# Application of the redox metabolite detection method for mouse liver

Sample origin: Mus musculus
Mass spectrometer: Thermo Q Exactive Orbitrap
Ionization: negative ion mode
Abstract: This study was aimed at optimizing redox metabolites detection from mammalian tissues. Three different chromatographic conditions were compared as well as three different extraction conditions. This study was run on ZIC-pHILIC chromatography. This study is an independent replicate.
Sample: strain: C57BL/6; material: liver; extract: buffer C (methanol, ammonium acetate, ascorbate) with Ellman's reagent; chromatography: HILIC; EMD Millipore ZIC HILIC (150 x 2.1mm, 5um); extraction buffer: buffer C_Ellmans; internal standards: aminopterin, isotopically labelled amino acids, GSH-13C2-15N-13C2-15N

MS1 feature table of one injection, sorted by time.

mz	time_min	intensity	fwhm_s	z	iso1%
426.938	11.08	1.9e5	10	1	22
258.985	11.08	9.1e4	12	-	-
362.994	11.08	7.9e4	7	-	-
229.987	11.08	7.1e4	9	-	-
275.013	11.08	6.4e4	9	-	-
259.977	11.08	5.3e4	12	-	-
340.125	11.08	4.7e4	7	-	-
152.035	11.08	3.7e4	109	-	-
297.883	11.08	3.6e4	18	-	-
106.041	11.08	3.2e4	11	-	-
309.047	11.08	3.2e4	9	-	-
394.987	11.10	9.0e4	16	-	-
460.029	11.12	6.4e4	13	-	-
570.074	11.12	5.1e4	13	1	33
592.056	11.12	4.0e4	11	-	-
221.182	11.12	3.3e4	18	-	-
282.085	11.14	1.3e5	13	1	15
580.959	11.14	3.3e4	9	-	-
180.522	11.15	4.8e5	13	-	-
259.985	11.15	2.4e5	11	-	-
384.033	11.15	2.0e5	14	1	15
260.993	11.15	1.6e5	11	-	-
276.988	11.15	1.3e5	4	-	-
350.976	11.15	9.4e4	6	-	-
482.010	11.15	7.9e4	11	-	-
725.113	11.15	6.8e4	11	-	-
335.017	11.15	6.0e4	12	-	-
416.948	11.15	5.6e4	6	-	-
393.010	11.15	5.5e4	38	-	-
398.957	11.15	4.7e4	6	-	-
406.015	11.15	4.6e4	13	-	-
572.001	11.15	4.1e4	12	-	-
277.995	11.15	3.7e4	11	-	-
111.045	11.15	3.3e4	24	-	-
531.943	11.15	3.3e4	13	-	-
107.050	11.15	3.3e4	53	-	-
560.070	11.15	3.3e4	5	-	-
197.977	11.19	9.6e4	18	-	-
310.008	11.19	6.5e4	13	2	44
150.042	11.19	3.9e4	13	-	-
622.083	11.21	7.4e4	11	1	20
309.507	11.23	3.6e5	14	1	8
78.959	11.23	2.4e5	7	-	-
105.019	11.23	1.4e5	53	-	-
357.000	11.23	1.1e5	14	-	-
467.045	11.23	8.6e4	12	-	-
620.023	11.23	7.7e4	11	1	10
289.116	11.23	5.1e4	14	-	-
184.986	11.26	4.1e5	26	-	-
209.031	11.26	1.7e5	48	-	-
396.971	11.26	1.5e5	9	-	-
349.055	11.26	1.1e5	16	-	-
199.001	11.26	1.0e5	15	-	-
347.039	11.26	9.0e4	14	-	-
378.982	11.26	8.8e4	14	-	-
566.980	11.26	8.1e4	8	-	-
375.038	11.26	7.7e4	6	-	-
169.124	11.26	4.3e4	125	-	-
199.098	11.26	3.9e4	33	-	-
764.056	11.26	3.4e4	15	-	-
337.000	11.26	3.3e4	11	-	-
519.052	11.28	9.2e4	10	-	-
425.081	11.30	2.5e5	13	-	-
118.999	11.30	7.4e4	15	-	-
160.962	11.30	6.1e4	18	-	-
149.009	11.30	4.0e4	20	-	-
168.013	11.30	3.7e4	103	-	-
116.983	11.30	3.5e4	24	-	-
427.077	11.32	3.2e4	9	-	-
278.529	11.34	5.2e4	32	-	-
228.205	11.34	4.1e4	65	-	-
112.040	11.34	3.3e4	26	-	-
130.051	11.34	3.3e4	9	-	-
212.955	11.34	3.2e4	11	-	-
271.057	11.36	4.1e4	11	-	-
558.066	11.37	4.8e5	31	1	17
371.539	11.37	1.9e5	12	2	34
744.086	11.37	9.2e4	20	1	31
96.978	11.37	8.3e4	66	-	-
289.068	11.37	8.1e4	11	-	-
326.075	11.37	5.6e4	13	-	-
326.576	11.37	4.1e4	9	-	-
426.085	11.37	3.8e4	13	-	-
159.030	11.37	3.4e4	35	-	-
503.055	11.39	4.4e5	14	-	-
527.044	11.39	7.8e4	14	-	-
275.013	11.39	5.3e4	14	-	-
566.980	11.39	5.1e4	5	-	-
502.024	11.39	4.4e4	8	-	-
371.084	11.39	4.0e4	14	-	-
606.075	11.39	3.8e4	13	-	-
572.002	11.39	3.8e4	14	-	-
359.043	11.39	3.7e4	14	-	-
302.052	11.39	3.2e4	24	-	-
286.060	11.41	2.7e5	13	-	-
304.061	11.41	1.7e5	5	-	-
367.052	11.41	1.6e5	23	1	16
197.979	11.41	1.1e5	15	-	-
653.158	11.41	7.3e4	13	1	24
188.057	11.41	6.7e4	15	-	-
